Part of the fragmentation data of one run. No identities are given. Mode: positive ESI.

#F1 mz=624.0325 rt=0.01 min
393.9705;38 475.9935;33 477.9892;44 540.0057;117 558.0160;48
622.0293;999

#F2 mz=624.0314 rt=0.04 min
393.9697;31 475.9931;32 477.9900;64 540.0047;133 558.0157;48
622.0283;999

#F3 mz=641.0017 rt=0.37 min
103.0080;728 118.0933;679 174.0572;666 222.8973;654 241.0046;666
257.0068;666 338.4020;888 354.4104;679 365.1082;839 370.3673;888
381.0877;679 397.9215;876 408.4433;617 449.8709;863 462.2600;679
462.9107;752 467.9901;654 474.0025;654 481.9170;703 485.8483;728
497.8315;863 513.8873;703 521.8811;641 528.5540;629 584.4726;703
597.0397;851 602.0162;999 632.5813;629

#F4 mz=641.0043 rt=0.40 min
240.0077;484 250.1770;500 257.0245;507 309.9183;420 316.9936;555
341.2269;444 371.9623;396 407.8724;500 411.4091;412 412.4836;412
418.9151;460 431.8736;444 435.9987;396 436.8802;444 437.8833;428
445.7688;507 446.4372;468 468.7784;412 484.7917;452 487.9695;404
495.5561;444 513.0169;436 537.9985;444 579.0243;412 582.0119;801
602.0016;999 614.8967;396 617.9752;404

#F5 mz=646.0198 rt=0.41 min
237.9986;104 333.1503;89 337.3486;102 375.4328;93 384.8776;100
403.8551;109 416.4382;109 421.9228;100 426.4193;115 455.9703;106
461.9180;91 470.3829;124 471.8690;117 472.2149;98 476.9103;91
482.2668;120 504.8503;95 516.9329;108 526.9540;109 532.4736;131
532.9604;109 564.8554;95 581.1624;93 585.9799;97 621.1013;129
623.0123;98 644.0071;999 646.0104;142

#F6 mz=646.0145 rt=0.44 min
323.8912;83 329.1847;79 334.9256;105 342.0362;107 343.3847;86
386.3821;88 404.7793;83 405.9373;94 428.4270;94 430.1465;102
432.3990;102 436.8594;81 444.8742;84 447.8933;81 460.0078;120
465.4792;83 469.5457;133 490.0071;125 490.8578;81 490.9592;91
493.9934;86 501.8810;110 505.3376;102 534.8641;91 535.3198;114
630.9255;81 644.0101;999 644.1718;96

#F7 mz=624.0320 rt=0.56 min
475.9923;30 477.9877;42 540.0055;126 558.0146;39 622.0280;999
624.0339;30

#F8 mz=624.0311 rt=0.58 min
393.9702;30 475.9904;33 477.9899;51 540.0040;135 558.0135;43
622.0279;999 624.0330;40

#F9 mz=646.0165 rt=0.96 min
221.0411;107 285.9788;91 353.9871;98 373.9494;97 378.3497;97
379.9813;97 381.0800;81 387.8466;93 388.3798;131 394.0759;93
430.3777;97 432.4197;115 442.9998;104 449.8793;82 454.8021;134
459.4061;100 463.4547;111 463.9389;111 476.3582;109 477.8885;102
486.8754;86 499.7116;86 540.0085;84 542.8565;84 585.0212;82
598.2512;109 631.9507;125 644.0117;999

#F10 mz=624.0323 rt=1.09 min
475.9948;38 477.9868;54 540.0051;121 558.0149;39 622.0285;999
624.0322;34

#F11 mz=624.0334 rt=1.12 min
477.9883;52 540.0032;126 558.0154;33 622.0284;999

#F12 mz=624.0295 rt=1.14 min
393.9698;35 477.9891;49 540.0056;139 558.0136;39 622.0284;999
624.0301;33

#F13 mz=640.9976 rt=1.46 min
132.0069;432 200.8193;321 248.0034;374 275.0064;327 297.8970;310
314.1158;461 361.9624;543 371.8728;321 377.4406;333 377.8892;362
394.1233;298 400.4943;304 404.8714;339 407.0609;321 425.8767;321
433.9731;310 455.9913;310 467.8954;368 474.8218;310 475.0473;315
505.8387;374 508.5100;298 524.5579;356 562.0094;526 567.8817;333
575.8965;304 602.0212;999 622.0150;748

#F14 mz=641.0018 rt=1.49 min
114.0048;382 243.9954;397 269.9701;382 270.9357;419 326.9245;492
331.9627;397 339.2079;353 353.9647;367 354.9464;389 357.9420;463
377.0076;441 409.9571;521 420.8726;441 432.3287;463 443.0040;389
472.9415;470 517.9920;353 518.0237;367 522.1266;411 524.7631;404
536.1398;441 540.9477;382 551.5390;397 575.8965;389 582.0054;646
602.0256;999 637.9486;433 639.0298;426

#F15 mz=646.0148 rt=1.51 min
212.9992;99 227.9832;112 232.9594;92 274.9965;128 277.8953;107
302.3654;128 306.8916;95 325.9249;101 353.2087;99 362.1934;107
371.7973;109 378.0401;107 396.9455;95 426.2424;128 427.3813;105
432.6557;122 438.4332;97 454.8658;109 455.3838;99 501.8539;99
514.7629;97 534.8411;95 554.7828;99 563.1531;92 575.8679;105
622.0413;112 644.0088;999 644.1667;101

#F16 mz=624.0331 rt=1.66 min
455.9851;33 477.9878;47 540.0045;130 558.0139;34 622.0286;999

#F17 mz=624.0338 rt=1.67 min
477.9888;60 540.0061;147 558.0162;48 622.0290;999 624.0367;31

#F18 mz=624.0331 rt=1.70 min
475.9933;31 477.9881;57 540.0049;126 558.0156;51 622.0289;999
624.0334;37

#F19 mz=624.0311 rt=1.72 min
393.9691;33 455.9849;31 475.9921;37 477.9891;61 540.0046;131
558.0145;44 622.0289;999

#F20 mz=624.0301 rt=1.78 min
393.9685;35 477.9894;51 540.0052;125 558.0157;43 622.0287;999
624.0293;32

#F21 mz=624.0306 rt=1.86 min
477.9882;56 540.0051;130 558.0132;43 622.0290;999

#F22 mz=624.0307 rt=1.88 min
393.9695;30 455.9860;34 475.9922;41 477.9893;52 540.0065;143
558.0151;51 622.0285;999 624.0324;35

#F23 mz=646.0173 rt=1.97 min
136.0622;89 170.9986;87 218.9158;75 226.9476;84 230.8500;84
238.9574;84 260.0019;73 289.9132;86 311.1634;78 321.9846;89
352.8199;78 359.2451;79 363.4368;76 395.9548;81 407.6795;75
429.8948;103 432.9662;98 435.9198;94 443.9303;91 448.9554;83
464.9898;122 475.9804;97 513.8558;76 526.4696;92 550.8802;106
622.0122;76 644.0043;999 644.1082;103

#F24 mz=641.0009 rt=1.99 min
130.9981;460 162.0540;434 314.2040;599 331.2062;530 365.9300;452
373.9571;547 378.9267;478 413.9845;417 425.0393;625 428.9503;487
429.3585;521 437.8749;408 438.9584;443 443.4523;625 446.4035;417
449.4995;443 450.8888;426 477.8710;426 493.8474;582 524.9865;469
532.4962;521 547.8295;504 576.9764;487 582.0268;443 599.6783;426
602.0223;999 607.3642;487 617.9702;460

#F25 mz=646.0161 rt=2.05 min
220.9613;76 244.9477;66 253.1892;91 290.9206;65 306.9649;69
395.8282;65 400.4068;66 410.8160;65 420.8605;95 442.6523;87
443.8675;69 444.9457;92 473.3572;76 490.5761;88 494.3785;83
499.9432;100 511.8727;89 514.2800;77 518.5766;79 520.9178;69
534.5558;79 539.9439;76 540.5267;65 562.5211;85 623.0668;69
642.5314;80 644.0084;999 644.1417;80

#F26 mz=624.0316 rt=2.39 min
455.9859;30 477.9867;63 540.0035;120 558.0137;33 622.0280;999

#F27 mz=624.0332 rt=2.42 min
393.9702;33 455.9846;34 475.9941;40 477.9885;56 540.0044;130
558.0143;44 622.0281;999

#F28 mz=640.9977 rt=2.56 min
134.9964;370 230.8863;383 245.9610;342 256.9717;349 339.2116;329
341.1865;335 375.9496;445 378.8493;349 382.9471;349 393.9851;438
398.8349;472 409.9168;445 417.8404;459 426.8918;404 440.1100;376
444.9120;438 496.8817;329 499.3440;397 510.8780;370 513.8512;363
517.9959;370 551.2213;322 558.1396;329 582.0693;329 602.0256;999
602.0851;438 602.2007;342 603.0211;465

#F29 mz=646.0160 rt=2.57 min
210.9939;81 260.9752;88 319.1873;82 321.9774;87 364.8648;120
376.9033;87 388.4465;81 390.9334;101 409.8926;101 437.4294;92
441.4847;88 443.1632;82 444.4084;93 449.0482;84 461.9349;82
466.1063;93 474.9432;125 476.3495;78 493.1136;78 504.8947;119
505.9417;159 521.9857;78 525.3514;79 635.7639;79 640.8726;84
644.0052;999 644.3234;93 646.0208;95

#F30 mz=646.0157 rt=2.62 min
170.9232;100 313.9079;107 326.9643;88 336.1142;111 354.9053;85
417.0030;88 431.1091;90 449.3690;112 462.0079;94 464.0335;90
482.3018;94 483.1764;88 485.9803;131 499.8454;85 505.3021;99
511.3102;106 514.6232;94 516.8967;82 517.6979;106 521.9219;87
537.0161;82 545.1081;116 548.8948;117 552.0162;90 552.9003;97
563.4515;107 644.0082;999 644.3727;94

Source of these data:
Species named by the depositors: Mus musculus
Mass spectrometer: maXis
Preparation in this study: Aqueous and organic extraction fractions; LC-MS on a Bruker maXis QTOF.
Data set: Mouse dataset
Keywords: Mouse
